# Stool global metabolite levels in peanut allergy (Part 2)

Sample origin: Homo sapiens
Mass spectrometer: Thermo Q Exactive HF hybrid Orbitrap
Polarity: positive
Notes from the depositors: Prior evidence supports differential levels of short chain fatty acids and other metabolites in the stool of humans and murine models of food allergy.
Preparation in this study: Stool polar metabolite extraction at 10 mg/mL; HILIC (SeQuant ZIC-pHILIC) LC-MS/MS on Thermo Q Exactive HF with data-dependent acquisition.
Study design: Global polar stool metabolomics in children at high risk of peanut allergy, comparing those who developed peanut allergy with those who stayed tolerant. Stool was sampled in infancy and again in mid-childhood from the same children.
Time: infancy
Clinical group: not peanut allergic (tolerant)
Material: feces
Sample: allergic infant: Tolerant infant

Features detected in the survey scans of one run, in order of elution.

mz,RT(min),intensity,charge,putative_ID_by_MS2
319.1610,13.75,3.2e6,1,C12H23N4O6+
290.1703,13.75,7.1e5,1,
246.1813,13.85,9.0e7,1,
159.1493,13.85,8.6e7,1,
122.0967,13.85,1.1e7,-,
142.1229,13.85,9.1e5,1,
86.0970,13.87,9.3e5,1,
105.0703,13.89,4.4e6,1,
205.1185,14.26,3.0e6,1,
234.0774,14.34,8.5e5,-,
309.1657,14.34,7.2e5,1,
144.9825,14.34,7.2e5,-,
114.0918,14.52,1.4e6,-,C6H12NO+
128.9538,14.52,6.5e5,-,
212.1393,14.56,1.5e7,1,
226.1550,14.62,2.4e7,1,C11H20N3O2+
168.1021,14.62,1.4e6,-,
269.1422,14.62,9.1e5,-,
150.0914,14.65,2.0e6,-,
269.1409,14.65,8.4e5,2,
90.0919,14.72,1.1e6,-,
145.1646,14.82,1.2e6,-,
145.1012,14.82,9.6e5,-,
145.1657,14.91,2.1e6,-,
145.1019,14.95,2.5e6,-,
145.1336,15.02,6.1e8,1,
146.1309,15.02,3.7e6,-,
226.1555,15.02,8.4e5,-,
128.1071,15.04,1.8e7,1,
86.0970,15.04,9.3e6,1,
289.2585,15.04,7.4e5,1,
289.2604,15.08,7.3e5,1,
145.1655,15.12,2.6e6,1,
147.1401,15.12,1.3e6,-,
145.1655,15.16,2.5e6,1,
145.1642,15.20,1.3e6,-,
145.1022,15.22,1.9e6,-,
145.1655,15.26,1.1e6,-,
76.0764,15.28,3.1e7,-,
237.1601,15.28,9.3e5,1,C13H21N2O2+
145.1032,15.30,6.9e5,-,
145.1663,15.32,6.5e5,-,
145.1020,15.35,1.3e6,-,
188.1156,15.39,3.9e6,-,
77.0797,15.39,1.0e6,1,
117.1026,15.54,1.5e6,1,
100.0762,15.54,1.4e6,1,
92.0712,15.54,1.0e6,-,
106.0867,15.58,1.5e6,1,
132.1153,15.71,6.7e5,-,
104.1075,15.73,5.4e7,1,
114.0917,15.73,1.7e7,-,
131.1181,15.75,1.4e8,1,N-acetylputrescine; C6H14N2O [M+H]+
74.0972,15.83,4.1e6,1,
206.1521,15.83,3.1e6,-,
90.0920,16.02,7.0e5,1,
175.1443,16.15,9.9e6,1,N6;N6-Dimethyllysine; C8H18N2O2 [M+H]+
161.1287,16.15,2.0e6,1,
166.1077,16.15,9.9e5,-,
118.0867,16.15,7.1e5,-,
265.1119,16.38,4.3e6,1,C12H17N4OS+
204.1537,16.38,2.7e6,-,
203.1505,16.45,3.2e7,-,
238.1551,16.53,1.2e6,1,
123.0921,16.53,6.6e5,-,
128.9538,16.73,2.0e6,-,
152.1274,16.90,5.3e6,-,
298.1872,16.92,1.3e6,1,
122.0684,16.94,3.5e6,-,
138.0915,17.03,4.8e7,1,C8H12NO+
121.0651,17.03,4.1e7,-,C8H9O+
151.6257,17.09,5.0e7,2,
190.1631,17.26,8.0e6,1,
189.1599,17.32,7.7e7,-,
163.1080,17.38,8.7e5,-,
115.0870,17.55,4.0e6,1,
133.0974,17.57,5.2e7,1,
116.0710,17.57,1.5e7,1,
155.0793,17.57,1.9e6,1,
177.0873,17.57,1.1e6,-,
185.1400,17.66,1.3e6,1,
174.1240,17.66,7.6e5,1,
87.0924,17.92,2.6e6,-,
246.1813,18.09,8.3e6,1,
117.1026,18.09,4.1e6,1,
100.0763,18.11,2.2e6,1,
97.9919,18.11,8.5e5,-,
161.1286,18.22,3.3e6,1,
189.1349,18.33,7.4e5,1,
319.1613,18.35,4.9e6,1,C12H23N4O6+
252.1344,18.45,1.4e6,1,
236.1840,18.50,8.6e5,-,
137.9841,18.78,7.6e5,-,
112.0874,18.87,2.1e6,1,
128.9538,18.87,1.7e6,-,
72.0816,18.89,8.6e5,1,
86.0971,19.00,1.3e6,-,
144.9824,19.00,9.0e5,-,
123.0556,19.02,9.9e5,-,
255.0976,19.11,3.7e6,1,
228.1457,19.18,3.5e6,1,
147.1129,19.31,4.9e7,1,
130.0865,19.31,6.7e6,1,
169.0949,19.31,2.6e6,1,
191.1028,19.31,7.6e5,1,
191.0770,19.31,7.3e5,-,
155.1271,19.33,2.0e6,-,
84.0815,19.33,1.8e6,1,
132.1133,19.35,1.8e7,-,
115.0870,19.41,3.4e6,1,
133.1167,19.43,8.3e5,1,
130.0977,19.78,1.6e6,1,
145.1338,19.97,1.0e6,1,
137.0711,20.10,4.7e6,-,
175.1192,20.33,2.9e7,1,
100.1126,20.33,3.2e6,-,
185.1274,20.36,1.1e7,1,
180.0447,20.49,6.8e5,1,
214.1299,20.70,2.3e6,1,
244.1406,20.77,4.4e6,1,
189.1349,20.98,6.8e5,-,
132.1133,21.85,4.5e6,-,
97.9919,22.39,1.1e6,-,
144.0810,22.43,1.1e7,1,C10H10N+
161.1075,22.43,1.0e7,1,C10H13N2+
145.1085,22.90,2.3e6,1,
97.9919,24.06,1.2e6,-,
128.9538,26.32,1.9e7,1,
168.9462,26.32,4.5e6,1,
106.9721,26.32,1.5e6,-,
234.9183,26.32,8.8e5,-,
105.0429,26.36,7.1e5,1,
116.0822,26.40,2.2e6,1,
137.9841,26.46,8.5e5,-,
86.0971,26.81,9.3e5,-,
103.1235,26.96,1.2e6,-,
144.9277,27.35,1.2e6,-,
160.9015,27.72,5.1e6,1,
138.9196,27.72,2.4e6,1,
96.9283,27.74,3.6e6,-,
79.9905,27.74,1.5e6,1,
78.9564,27.74,1.5e6,-,
94.9302,27.76,2.2e7,-,
176.8755,27.76,1.8e7,1,
250.0511,27.76,2.3e6,-,
144.9277,28.28,1.1e6,-,
